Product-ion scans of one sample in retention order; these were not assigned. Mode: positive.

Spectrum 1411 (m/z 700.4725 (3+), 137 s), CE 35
m/e, Rel. Int.
173.4644, 100
177.1113, 60
173.4552, 39
683.5269, 26
683.3991, 15
369.6414, 14
199.1252, 14
313.3105, 14
763.0759, 13
347.7338, 13

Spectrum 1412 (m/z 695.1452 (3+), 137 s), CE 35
m/e, Rel. Int.
173.4609, 100
177.1114, 18
1916.2887, 14
640.3894, 11
612.9785, 11
676.7880, 11
541.1205, 10
206.5084, 9
274.3854, 9
176.0814, 8

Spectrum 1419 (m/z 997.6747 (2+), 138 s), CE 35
m/e, Rel. Int.
173.4607, 100
997.6817, 79
177.1113, 29
221.1377, 15
989.6595, 12
313.3104, 11
990.1633, 9
1537.0430, 9
265.1634, 8
1405.9663, 8

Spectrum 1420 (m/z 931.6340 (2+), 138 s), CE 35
m/e, Rel. Int.
931.6341, 100
173.4600, 67
177.1110, 64
628.5124, 34
357.3362, 32
252.9588, 31
178.6096, 28
336.7534, 27

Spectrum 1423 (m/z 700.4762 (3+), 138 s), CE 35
m/e, Rel. Int.
173.4616, 100
177.1116, 40
221.1375, 28
199.1245, 19
910.1164, 10
1520.8796, 9
1100.7610, 8
1148.6504, 8
1288.5569, 8
353.6162, 8

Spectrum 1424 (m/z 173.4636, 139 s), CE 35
m/e, Rel. Int.
70.0648, 100
128.0701, 44
108.0836, 39
155.0912, 35
77.9149, 35

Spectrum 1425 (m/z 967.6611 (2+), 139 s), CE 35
m/e, Rel. Int.
173.4597, 100
177.1108, 60
1464.4572, 58
278.5559, 56
601.7065, 56
317.3252, 56
329.5723, 54
1226.2128, 52
399.8120, 49
162.8924, 42

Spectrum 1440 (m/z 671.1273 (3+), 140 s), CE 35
m/e, Rel. Int.
173.4590, 100
177.1114, 54
221.1373, 22
313.3080, 15
357.3355, 13
199.1245, 13
797.4880, 12
243.1504, 12
331.8051, 10
996.5756, 10

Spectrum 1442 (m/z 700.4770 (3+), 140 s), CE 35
m/e, Rel. Int.
173.4560, 100
173.4659, 99
177.1112, 71
221.1373, 70
363.7881, 44
313.3088, 38
933.1328, 27
309.1887, 27
837.5339, 22
208.6409, 21

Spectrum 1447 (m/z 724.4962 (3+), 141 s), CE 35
m/e, Rel. Int.
177.1114, 100
717.0065, 43
221.1379, 41
173.4577, 37
1168.8365, 26
1683.2374, 23
341.3394, 22
1136.6976, 22
1006.9774, 21
1080.7804, 21

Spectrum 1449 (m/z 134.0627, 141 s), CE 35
m/e, Rel. Int.
134.0628, 100
106.0318, 44
59.9900, 37
56.0492, 34
90.9346, 27
88.0212, 26
90.9566, 20
74.0440, 17

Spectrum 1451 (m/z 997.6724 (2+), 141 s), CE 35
m/e, Rel. Int.
177.1113, 100
173.4611, 96
221.1373, 44
1243.3972, 26
456.3254, 26
479.0820, 25
308.5479, 23
649.0679, 23
229.9465, 23
537.5140, 22

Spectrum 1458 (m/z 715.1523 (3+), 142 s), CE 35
m/e, Rel. Int.
173.4656, 100
173.4559, 78
177.1113, 58
221.1380, 21
1140.8076, 19
397.5677, 18
1443.3136, 18
975.2567, 16
289.1111, 16
470.5052, 16

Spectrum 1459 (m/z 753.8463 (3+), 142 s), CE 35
m/e, Rel. Int.
173.4620, 100
177.1114, 96
394.8785, 45
1649.8490, 43
305.8994, 41
253.2337, 39
313.3806, 39
928.7823, 39
1049.6371, 38
788.3058, 38

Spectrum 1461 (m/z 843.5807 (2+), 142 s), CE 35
m/e, Rel. Int.
147.3588, 100
173.4590, 76
843.5823, 71
147.3675, 69
147.3499, 55
177.1114, 55
1474.8793, 45
147.3405, 41
221.1376, 41
942.3483, 40

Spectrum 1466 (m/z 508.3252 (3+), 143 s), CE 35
m/e, Rel. Int.
173.4584, 100
133.0852, 44
491.4280, 42
177.1112, 27
173.4679, 20
1249.5021, 14
1133.1758, 11
221.1373, 11
239.1472, 11
1355.1161, 10

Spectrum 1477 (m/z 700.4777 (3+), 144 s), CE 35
m/e, Rel. Int.
173.4605, 100
177.1114, 59
221.1377, 28
683.5283, 19
199.1247, 15
1894.4683, 14
363.7901, 13
357.3349, 12
420.8953, 12
863.5431, 11

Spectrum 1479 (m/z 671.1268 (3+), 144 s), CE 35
m/e, Rel. Int.
177.1115, 100
495.3251, 72
476.3119, 63
173.4639, 58
477.3151, 42
1096.7847, 42
173.4564, 37
266.2392, 36
651.1323, 35
216.2696, 35

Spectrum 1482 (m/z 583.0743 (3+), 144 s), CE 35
m/e, Rel. Int.
173.4581, 100
538.5374, 28
177.1116, 26
221.1379, 24
173.4672, 24
766.4598, 14
1096.6322, 14
320.5519, 14
282.2782, 13
398.0120, 13

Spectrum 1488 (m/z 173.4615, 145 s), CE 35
m/e, Rel. Int.
103.9451, 100
128.1093, 84
104.9946, 82
60.9657, 74

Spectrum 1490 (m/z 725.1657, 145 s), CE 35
m/e, Rel. Int.
89.0599, 100
133.0863, 51
177.1129, 23
87.0443, 21
97.1013, 10
117.0910, 9
85.1012, 9
102.0678, 9
482.7113, 9
265.1659, 9

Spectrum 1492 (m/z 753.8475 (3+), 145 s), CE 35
m/e, Rel. Int.
173.4576, 100
177.1114, 66
173.4669, 33
221.1377, 31
199.1242, 26
753.8454, 23
243.1510, 23
385.3685, 19
1180.7252, 14
251.6625, 13

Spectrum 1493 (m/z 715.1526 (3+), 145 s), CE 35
m/e, Rel. Int.
173.4601, 100
177.1114, 50
221.1376, 24
265.1645, 17
251.6633, 15
243.1507, 13
199.1238, 10
313.3099, 10
1810.4482, 10
327.1994, 9

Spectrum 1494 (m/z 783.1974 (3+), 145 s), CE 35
m/e, Rel. Int.
173.4593, 100
177.1114, 71
777.8650, 28
221.1375, 28
1521.0538, 27
199.1242, 26
715.3104, 21
242.1167, 20
1056.7212, 20
529.3262, 20

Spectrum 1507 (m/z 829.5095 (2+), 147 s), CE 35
m/e, Rel. Int.
173.4622, 100
147.3598, 89
177.1115, 72
147.3690, 68
147.3427, 68
147.3517, 66
147.3780, 61
1548.9556, 55
909.9161, 55
620.6195, 52

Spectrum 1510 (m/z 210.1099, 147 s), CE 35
m/e, Rel. Int.
111.0910, 100
90.0625, 92
89.0593, 76
153.9775, 68
198.8073, 64
147.8136, 56

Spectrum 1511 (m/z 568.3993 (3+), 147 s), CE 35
m/e, Rel. Int.
173.4607, 100
551.4496, 22
177.1114, 15
221.1373, 15
1662.6207, 8
356.0161, 8
291.9421, 7
363.0464, 7
243.1515, 7
388.4482, 7

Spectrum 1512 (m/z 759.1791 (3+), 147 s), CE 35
m/e, Rel. Int.
173.4623, 100
1378.1522, 11
177.1115, 10
221.1381, 10
1106.7803, 10
334.1808, 9
161.4039, 8
817.7675, 8
496.6869, 8
302.5660, 8

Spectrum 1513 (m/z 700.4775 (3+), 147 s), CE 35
m/e, Rel. Int.
683.5270, 100
173.4617, 83
221.1368, 52
177.1111, 43
1669.7721, 40
1276.4058, 39
1049.4901, 39
435.7155, 39
977.2047, 38
901.0976, 37

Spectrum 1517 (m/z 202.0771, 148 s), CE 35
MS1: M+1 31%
m/e, Rel. Int.
202.0770, 100
58.0650, 5
198.8908, 4
104.1003, 4
82.9859, 3

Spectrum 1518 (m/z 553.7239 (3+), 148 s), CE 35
m/e, Rel. Int.
173.4639, 100
173.4546, 24
177.1115, 21
371.1010, 16
355.0698, 15
524.7853, 11
536.4576, 11
1187.2520, 11
616.2559, 10
616.3116, 10

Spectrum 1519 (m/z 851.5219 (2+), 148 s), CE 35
m/e, Rel. Int.
173.4607, 100
147.3524, 97
147.3618, 90
147.3439, 71
935.0082, 56
712.9738, 55
1678.9706, 53
1067.4982, 51
779.8817, 51
292.0221, 50

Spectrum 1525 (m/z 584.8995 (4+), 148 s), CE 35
m/e, Rel. Int.
173.4641, 100
371.2265, 99
177.1113, 81
221.1376, 80
894.7604, 66
1132.3615, 58
173.4562, 54
317.8515, 52
239.3321, 52
393.8041, 50

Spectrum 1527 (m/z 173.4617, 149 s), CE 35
m/e, Rel. Int.
173.4632, 100
130.4398, 26
67.4590, 25
107.6895, 24
59.5124, 24
70.2587, 23
116.5605, 23
62.9219, 21
85.2891, 21
135.5204, 20

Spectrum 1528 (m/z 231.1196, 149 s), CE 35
m/e, Rel. Int.
231.1196, 100
177.9684, 12
217.1112, 11
87.9104, 11

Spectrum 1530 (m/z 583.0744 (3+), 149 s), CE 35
m/e, Rel. Int.
173.4624, 100
538.5365, 21
177.1118, 12
905.4326, 12
1267.4729, 12
1126.0741, 11
1018.4373, 10
508.5793, 10
157.6049, 10
194.4745, 9

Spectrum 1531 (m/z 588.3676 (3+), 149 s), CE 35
m/e, Rel. Int.
177.1116, 100
173.4591, 76
147.3617, 71
221.1378, 65
147.3702, 63
1135.3690, 60
911.2852, 48
871.1538, 47
147.3521, 46
1167.9601, 44

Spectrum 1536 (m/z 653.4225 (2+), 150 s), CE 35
m/e, Rel. Int.
227.1997, 100
173.4611, 16
147.3673, 14
133.0853, 13
147.3578, 11
147.3484, 11
147.3760, 9
147.3383, 9
814.2139, 8
1231.9244, 8

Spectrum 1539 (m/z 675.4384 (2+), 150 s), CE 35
m/e, Rel. Int.
227.1996, 100
173.4593, 74
133.0850, 16
228.2030, 8
1347.8652, 8
844.1772, 7
199.0956, 7
141.8300, 7
594.4063, 7
192.1846, 7

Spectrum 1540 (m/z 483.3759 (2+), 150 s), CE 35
m/e, Rel. Int.
173.4649, 100
173.4554, 52
133.0854, 37
283.1748, 25
177.1118, 19
671.7079, 17
343.3466, 17
252.2310, 17
340.2071, 16
307.2664, 16

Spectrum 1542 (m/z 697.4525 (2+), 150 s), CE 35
m/e, Rel. Int.
227.1995, 100
133.0852, 24
228.2030, 19
147.3592, 15
173.4605, 13
177.1116, 11
1379.3046, 10
777.5046, 9
147.3402, 9
147.3687, 8

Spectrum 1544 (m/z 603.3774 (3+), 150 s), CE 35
m/e, Rel. Int.
173.4603, 100
177.1112, 41
353.2165, 13
1223.7589, 11
164.1167, 10
283.1737, 10
1384.8169, 10
225.4738, 10
362.9903, 9
326.6375, 9

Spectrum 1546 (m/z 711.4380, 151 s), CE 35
m/e, Rel. Int.
89.0599, 100
133.0863, 57
177.1127, 29
87.0442, 23
255.2330, 18
85.1014, 12
221.1385, 10
199.1254, 10
105.0699, 9
117.0910, 9

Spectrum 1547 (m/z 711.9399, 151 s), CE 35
m/e, Rel. Int.
89.0598, 100
133.0863, 57
177.1126, 27
87.0442, 22
255.2330, 19
117.0911, 12
85.1013, 11
221.1394, 10
105.0702, 9
313.3108, 6

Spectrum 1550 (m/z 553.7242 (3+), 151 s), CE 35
m/e, Rel. Int.
173.4595, 100
177.1113, 31
355.0690, 30
371.1005, 21
380.9755, 12
550.7021, 12
1187.7316, 12
310.3339, 12
1313.7301, 12
223.0628, 11

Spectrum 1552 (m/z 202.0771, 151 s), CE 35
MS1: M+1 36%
m/e, Rel. Int.
202.0769, 100
58.0649, 4
98.0689, 4
140.1245, 3
173.0902, 3
62.0326, 3

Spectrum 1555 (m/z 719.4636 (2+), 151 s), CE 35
m/e, Rel. Int.
227.1998, 100
173.4603, 46
133.0853, 16
1177.6680, 7
177.1116, 6
744.6713, 5
1015.7768, 5
1386.7534, 5
1286.9221, 5
1231.8260, 5

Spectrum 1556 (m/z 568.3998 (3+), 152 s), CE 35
m/e, Rel. Int.
173.4592, 100
551.4490, 53
177.1113, 28
221.1371, 12
313.3084, 11
546.5844, 11
1252.6974, 10
806.0684, 10
468.6648, 10
263.5704, 10

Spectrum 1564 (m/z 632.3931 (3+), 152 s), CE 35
m/e, Rel. Int.
173.4640, 100
227.1997, 27
177.1116, 23
173.4549, 22
221.1374, 20
924.2548, 13
1273.1011, 13
1073.5370, 13
630.4722, 12
309.1901, 12

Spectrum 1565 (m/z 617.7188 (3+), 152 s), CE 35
m/e, Rel. Int.
173.4593, 100
1359.4672, 59
748.7722, 56
1096.1724, 56
475.1918, 54
413.4549, 53
697.6525, 53
707.7944, 53
198.8818, 51
350.4188, 47

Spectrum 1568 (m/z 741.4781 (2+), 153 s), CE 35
m/e, Rel. Int.
227.1996, 100
173.4629, 45
133.0852, 16
228.2034, 14
177.1113, 6
632.7100, 5
1474.3726, 5
1238.7247, 5
469.0526, 5
591.5363, 5

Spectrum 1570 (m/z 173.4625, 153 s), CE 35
m/e, Rel. Int.
173.4602, 100
147.3548, 97
147.3633, 90
147.3728, 70
147.3448, 66
147.3351, 53
147.3823, 49
71.4571, 47
91.7950, 45
75.0820, 44

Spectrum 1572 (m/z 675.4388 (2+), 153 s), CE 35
m/e, Rel. Int.
227.1998, 100
173.4585, 66
133.0853, 16
1106.6559, 12
1294.0449, 10
727.8869, 8
528.7846, 7
263.1476, 6
390.3591, 6
155.0885, 6

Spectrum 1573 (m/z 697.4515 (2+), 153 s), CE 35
m/e, Rel. Int.
227.1997, 100
173.4594, 52
133.0853, 19
1150.6702, 9
1133.6478, 8
228.2034, 7
456.7361, 5
1286.6211, 5
455.9592, 4
229.0620, 4

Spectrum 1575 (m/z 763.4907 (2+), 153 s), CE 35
m/e, Rel. Int.
227.1997, 100
173.4586, 41
133.0851, 14
1265.7262, 8
1282.7540, 5
228.2034, 5
1304.7972, 4
177.1114, 4
312.9836, 4
816.5164, 4

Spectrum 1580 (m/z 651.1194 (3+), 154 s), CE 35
m/e, Rel. Int.
173.4600, 100
423.2596, 43
239.1378, 33
352.2220, 28
1916.3429, 24
221.1380, 23
683.9121, 19
1250.7197, 18
334.5986, 18
1053.8160, 17

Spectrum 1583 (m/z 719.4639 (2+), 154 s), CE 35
m/e, Rel. Int.
227.1997, 100
173.4612, 44
133.0853, 17
228.2031, 6
1177.6737, 6
1194.7106, 5
331.1743, 4

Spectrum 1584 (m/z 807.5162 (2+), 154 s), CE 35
m/e, Rel. Int.
227.1998, 100
173.4651, 35
173.4556, 20
228.2030, 8
177.1113, 6
327.2012, 5
1367.4113, 4

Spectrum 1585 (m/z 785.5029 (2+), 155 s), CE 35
m/e, Rel. Int.
227.1997, 100
173.4566, 19
173.4662, 16
133.0851, 10
228.2025, 5
1326.7656, 5

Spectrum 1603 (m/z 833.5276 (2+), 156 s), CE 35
m/e, Rel. Int.
326.2065, 100
411.2597, 89
835.5257, 74
722.4428, 59
467.2853, 54
836.5284, 41
651.4059, 40
227.1383, 38
736.4579, 37
723.4459, 32

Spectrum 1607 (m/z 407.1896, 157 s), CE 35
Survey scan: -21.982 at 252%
m/e, Rel. Int.
407.1897, 100
120.0803, 6
85.9960, 6
212.9273, 6
200.8352, 5
345.1676, 5
92.0912, 5
106.8534, 5

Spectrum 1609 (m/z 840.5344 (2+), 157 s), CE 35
m/e, Rel. Int.
326.2062, 100
411.2592, 79
849.5400, 75
467.2849, 74
722.4420, 59
665.4211, 45
750.4729, 37
227.1380, 32
368.2173, 30
255.1328, 28

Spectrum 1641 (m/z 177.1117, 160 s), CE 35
m/e, Rel. Int.
89.0592, 100
120.0802, 41
116.1517, 38
96.9565, 38
115.8920, 36
76.9942, 33
138.1820, 33
70.0138, 31
122.1024, 31

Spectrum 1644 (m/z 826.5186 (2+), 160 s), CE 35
m/e, Rel. Int.
326.2065, 100
411.2596, 92
821.5096, 81
722.4429, 71
467.2851, 67
651.4059, 52
736.4576, 48
173.4583, 33
227.1383, 33
368.2179, 29

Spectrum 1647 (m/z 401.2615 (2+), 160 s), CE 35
m/e, Rel. Int.
89.0592, 100
133.0853, 87
177.1115, 44
199.1244, 22
221.1378, 18
87.0436, 13
384.2345, 12
197.0911, 11
283.2625, 10
503.3037, 9

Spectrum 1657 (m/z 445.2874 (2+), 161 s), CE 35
m/e, Rel. Int.
133.0853, 100
177.1115, 54
221.1376, 31
199.1245, 18
428.2607, 13
173.4605, 12
635.3835, 11
155.0985, 11
679.4090, 9
243.1506, 8

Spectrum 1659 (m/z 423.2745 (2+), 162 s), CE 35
m/e, Rel. Int.
89.0592, 100
133.0853, 88
177.1115, 56
221.1374, 24
239.1481, 15
173.4616, 13
129.1017, 13
102.0670, 10
406.7495, 9
591.3560, 9

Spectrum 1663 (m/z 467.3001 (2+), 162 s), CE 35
m/e, Rel. Int.
133.0854, 100
177.1114, 54
221.1377, 23
450.2736, 12
283.1748, 12
102.0671, 12
199.1250, 11
265.1632, 9
723.4374, 9
124.0799, 9

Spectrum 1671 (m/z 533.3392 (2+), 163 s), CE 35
m/e, Rel. Int.
133.0852, 100
177.1113, 42
221.1374, 28
199.1243, 18
243.1505, 12
516.3120, 9
828.5110, 8
524.8253, 8
353.2158, 8
784.4865, 8

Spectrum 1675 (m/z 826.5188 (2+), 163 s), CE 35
m/e, Rel. Int.
326.2064, 100
411.2592, 89
821.5096, 77
173.4617, 62
722.4425, 60
467.2855, 53
651.4055, 50
736.4582, 36
227.1382, 33
255.1329, 25

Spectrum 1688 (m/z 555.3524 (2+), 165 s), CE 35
m/e, Rel. Int.
133.0853, 100
177.1114, 40
173.4637, 20
221.1374, 17
134.0887, 14
371.2270, 14
221.6393, 12
199.1244, 11
829.5170, 8
812.4916, 8

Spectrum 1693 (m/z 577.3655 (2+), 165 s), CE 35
m/e, Rel. Int.
133.0853, 100
177.1114, 54
221.1376, 27
173.4609, 15
134.0886, 12
199.1243, 12
243.1506, 10
221.6390, 10
569.3530, 9
199.6266, 8

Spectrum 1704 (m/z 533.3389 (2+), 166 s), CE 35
m/e, Rel. Int.
133.0852, 100
177.1113, 45
173.4640, 45
221.1375, 36
199.1245, 23
173.4549, 13
265.1632, 12
524.8245, 12
155.0980, 11
243.1505, 9

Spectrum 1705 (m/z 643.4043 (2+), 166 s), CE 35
m/e, Rel. Int.
133.0853, 100
177.1114, 42
221.1375, 23
134.0886, 15
221.6393, 13
961.5967, 10
178.1147, 9
199.1245, 9
635.3920, 8
1049.6481, 8

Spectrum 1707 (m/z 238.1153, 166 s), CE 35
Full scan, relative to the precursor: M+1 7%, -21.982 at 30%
m/e, Rel. Int.
238.1153, 100
173.4622, 14
147.3593, 13
147.3697, 11
147.3502, 9
147.3786, 7
95.3384, 7
147.3403, 6
113.3110, 6
54.8146, 6

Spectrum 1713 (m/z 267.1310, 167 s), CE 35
m/e, Rel. Int.
267.1306, 100
98.9836, 19
207.0990, 6
79.0767, 5
87.0973, 5
120.8569, 4
180.7820, 4
79.9745, 4

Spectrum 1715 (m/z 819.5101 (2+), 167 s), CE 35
m/e, Rel. Int.
173.4634, 100
821.5865, 60
177.1115, 19
326.2051, 16
459.1922, 15
1356.5704, 15
405.0007, 15
424.8184, 14
154.7090, 14
265.4877, 14

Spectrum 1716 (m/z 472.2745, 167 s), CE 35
m/e, Rel. Int.
86.0960, 100
403.2487, 47
326.6519, 38
445.0485, 35
316.3436, 35
178.0117, 34

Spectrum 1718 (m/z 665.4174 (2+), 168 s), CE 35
m/e, Rel. Int.
133.0852, 100
173.4635, 89
177.1113, 34
221.1373, 17
1047.4963, 11
974.3279, 11
131.0700, 10
519.7860, 9
330.1547, 9
188.3560, 8

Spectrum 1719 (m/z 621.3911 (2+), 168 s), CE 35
m/e, Rel. Int.
133.0853, 100
177.1114, 45
147.3536, 23
173.4587, 21
147.3633, 20
147.3724, 17
776.4763, 16
914.0561, 15
522.2178, 14
843.5839, 13

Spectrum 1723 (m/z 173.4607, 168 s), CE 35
m/e, Rel. Int.
114.0908, 100
58.0285, 75
70.0648, 71
98.0597, 55
112.0747, 48
98.8863, 42
56.9100, 39
55.0538, 38
72.9298, 37
143.0448, 37

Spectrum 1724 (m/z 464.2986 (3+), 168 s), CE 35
m/e, Rel. Int.
133.0853, 100
177.1114, 50
221.1374, 31
447.4029, 15
199.1244, 13
134.0887, 10
178.1147, 9
243.1497, 9
147.3656, 8
635.3837, 8

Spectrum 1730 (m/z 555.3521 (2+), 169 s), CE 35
m/e, Rel. Int.
133.0853, 100
177.1114, 51
221.1377, 25
371.2271, 24
147.3604, 21
173.4640, 20
258.1797, 18
227.3981, 17
147.3412, 17
748.2934, 17

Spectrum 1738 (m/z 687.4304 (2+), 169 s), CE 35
m/e, Rel. Int.
133.0853, 100
173.4579, 48
177.1115, 48
221.1377, 33
199.1246, 15
1004.6144, 15
173.4676, 14
1136.6924, 13
397.2432, 12
960.5858, 11

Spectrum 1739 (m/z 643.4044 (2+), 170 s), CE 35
m/e, Rel. Int.
133.0853, 100
173.4619, 79
177.1115, 52
221.1378, 28
199.1243, 21
634.8906, 17
1004.6136, 13
131.0697, 13
917.5655, 10
229.6506, 10

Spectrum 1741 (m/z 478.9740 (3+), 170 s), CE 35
m/e, Rel. Int.
133.0853, 100
177.1115, 65
221.1376, 40
199.1246, 23
243.1504, 14
124.0801, 12
265.1633, 9
175.0956, 8
155.0982, 8
397.2435, 7

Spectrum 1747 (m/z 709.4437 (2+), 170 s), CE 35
m/e, Rel. Int.
133.0853, 100
177.1114, 41
173.4651, 31
221.1374, 27
173.4555, 17
709.4424, 14
1092.6711, 13
265.1635, 12
1181.7158, 11
309.1892, 10

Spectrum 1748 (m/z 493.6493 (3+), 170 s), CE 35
m/e, Rel. Int.
133.0852, 100
177.1113, 51
221.1375, 38
471.7943, 23
199.1245, 16
489.8046, 13
243.1507, 12
173.4609, 10
635.3805, 9
131.0696, 8

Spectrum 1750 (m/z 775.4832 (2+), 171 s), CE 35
m/e, Rel. Int.
133.0853, 100
177.1113, 40
221.1374, 30
775.4816, 16
199.1244, 14
173.4619, 12
767.4703, 11
766.9673, 10
243.1505, 9
1224.7448, 8

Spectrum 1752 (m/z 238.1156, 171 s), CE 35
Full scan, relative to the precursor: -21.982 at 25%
m/e, Rel. Int.
238.1153, 100
173.4576, 29
208.6716, 12
96.5995, 11
212.8223, 11
55.1284, 11
122.6710, 11
162.3462, 11
118.0213, 10

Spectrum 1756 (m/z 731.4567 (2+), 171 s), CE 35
m/e, Rel. Int.
133.0853, 100
173.4595, 68
177.1114, 46
221.1376, 40
199.1244, 18
723.4440, 15
243.1505, 13
397.2412, 10
1048.6438, 10
131.0695, 9

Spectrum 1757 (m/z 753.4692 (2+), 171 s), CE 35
m/e, Rel. Int.
133.0852, 100
173.4622, 59
177.1113, 31
753.4685, 11
221.1376, 11
1224.7523, 9
744.9586, 9
537.5901, 8
619.1595, 8
640.0028, 7

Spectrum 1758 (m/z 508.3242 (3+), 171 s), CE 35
m/e, Rel. Int.
133.0853, 100
177.1114, 60
221.1376, 46
199.1245, 25
243.1507, 13
353.2164, 11
173.4561, 10
173.4660, 10
155.0984, 9
309.1904, 9

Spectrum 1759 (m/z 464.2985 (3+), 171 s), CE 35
m/e, Rel. Int.
133.0852, 100
177.1113, 50
221.1375, 27
447.4039, 26
173.4604, 20
147.3658, 17
147.3567, 15
147.3755, 14
391.2150, 12
147.3468, 11

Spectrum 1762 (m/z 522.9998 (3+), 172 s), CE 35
m/e, Rel. Int.
133.0852, 100
177.1113, 56
221.1372, 31
173.4601, 27
178.1147, 15
221.6389, 14
199.1246, 13
507.4229, 11
265.1634, 10
134.0885, 10

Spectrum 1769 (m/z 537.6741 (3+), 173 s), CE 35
m/e, Rel. Int.
177.1113, 100
221.1372, 81
173.4563, 35
173.4650, 33
199.6256, 30
199.1243, 27
265.1638, 27
243.1498, 27
155.0980, 23
353.2170, 23

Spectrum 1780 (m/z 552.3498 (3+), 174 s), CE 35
m/e, Rel. Int.
173.4604, 100
177.1113, 34
199.1242, 27
221.1375, 24
904.2454, 14
645.3802, 11
722.1597, 11
1530.9437, 10
767.2215, 10
1244.6735, 10

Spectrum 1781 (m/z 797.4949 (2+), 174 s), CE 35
m/e, Rel. Int.
173.4640, 100
133.0852, 54
173.4546, 29
177.1114, 22
221.1371, 14
239.5807, 10
249.0748, 10
265.1637, 9
490.6196, 9
263.2269, 9

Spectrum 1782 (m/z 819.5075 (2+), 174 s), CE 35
m/e, Rel. Int.
173.4593, 100
177.1114, 33
221.1378, 30
819.5124, 19
199.1242, 19
1268.7689, 13
309.1900, 12
1325.6635, 11
443.9398, 11
1103.0354, 11

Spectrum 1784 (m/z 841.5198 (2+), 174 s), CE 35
m/e, Rel. Int.
177.1114, 100
147.3612, 58
147.3523, 58
173.4628, 55
147.3441, 51
1649.9380, 51
658.7370, 43
296.8864, 40
833.5093, 39
252.1646, 37

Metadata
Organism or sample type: Homo sapiens
Instrument: Obitrap ID-X Tribrid
Clinical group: deceased body donor
Material: tibial bone
Method: HILIC, positive ESI, metabolomics
Time: 790 days post-mortem
Decomposition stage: Skeletonised
Dataset: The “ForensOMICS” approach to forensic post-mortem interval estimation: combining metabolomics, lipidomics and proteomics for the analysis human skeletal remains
